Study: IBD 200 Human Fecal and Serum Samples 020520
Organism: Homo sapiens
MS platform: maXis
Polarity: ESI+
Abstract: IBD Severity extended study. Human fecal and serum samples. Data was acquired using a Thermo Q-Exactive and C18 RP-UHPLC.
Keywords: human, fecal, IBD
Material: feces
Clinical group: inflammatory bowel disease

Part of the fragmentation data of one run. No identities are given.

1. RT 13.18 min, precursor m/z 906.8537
<mz_array>90.974 158.963 226.952 228.955 294.938 362.927 363.924 430.914 431.921 472.908 498.900 566.889 634.873 702.860 770.850</mz_array>
<intensity_array>66 113 999 49 146 722 42 911 90 40 409 285 102 89 52</intensity_array>

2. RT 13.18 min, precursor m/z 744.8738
<mz_array>158.962 200.952 226.952 336.926 404.914 472.899 540.892</mz_array>
<intensity_array>88 999 191 662 215 90 48</intensity_array>

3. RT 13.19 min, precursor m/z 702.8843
<mz_array>90.977 158.964 226.951 227.954 294.939 362.924 430.913</mz_array>
<intensity_array>64 116 999 41 49 165 99</intensity_array>

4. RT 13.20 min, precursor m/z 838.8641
<mz_array>90.979 158.962 226.951 227.953 294.937 362.925 363.929 430.914 431.915 498.902 566.892 634.874</mz_array>
<intensity_array>41 88 999 60 143 726 63 733 64 163 85 43</intensity_array>

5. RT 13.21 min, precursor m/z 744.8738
<mz_array>83.060 158.964 200.952 226.949 268.940 336.926 337.931 362.921 404.916 405.924 472.898 540.882 582.880</mz_array>
<intensity_array>52 108 990 306 46 999 63 57 311 50 180 64 52</intensity_array>

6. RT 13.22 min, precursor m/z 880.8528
<mz_array>123.041 158.964 200.952 226.951 306.895 325.176 336.926 337.934 338.933 362.926 404.914 430.911 472.899 540.889 541.905 582.866 608.880 676.864</mz_array>
<intensity_array>62 47 276 491 88 54 999 53 59 143 673 110 768 350 69 45 306 52</intensity_array>

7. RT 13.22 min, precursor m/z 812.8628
<mz_array>158.963 195.103 200.952 226.951 227.956 333.901 336.927 362.921 404.914 405.922 430.915 468.896 472.897 473.894 514.880 540.888 650.865</mz_array>
<intensity_array>208 58 594 574 67 55 999 89 401 54 99 63 201 60 57 147 54</intensity_array>

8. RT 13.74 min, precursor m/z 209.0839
<mz_array>77.039 84.960 105.069 138.964 140.958 149.942 150.955 158.968 160.908 167.915 168.926 169.910 176.981 177.911 178.919 201.868 203.937 205.932</mz_array>
<intensity_array>83 999 124 101 85 113 94 172 145 101 162 93 170 204 126 85 87 96</intensity_array>

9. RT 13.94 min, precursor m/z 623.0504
<mz_array>289.941 291.939 331.953 351.961 393.971 413.973 415.973 455.987 457.984 475.993 477.989 478.988 540.007 541.009 558.017</mz_array>
<intensity_array>46 47 92 71 175 115 145 199 65 183 336 49 999 110 315</intensity_array>

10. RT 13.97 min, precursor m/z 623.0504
<mz_array>289.941 331.951 351.960 393.970 413.975 415.974 455.988 457.986 475.992 477.988 540.007 541.007 558.018</mz_array>
<intensity_array>49 82 92 171 105 132 182 46 198 370 999 92 306</intensity_array>
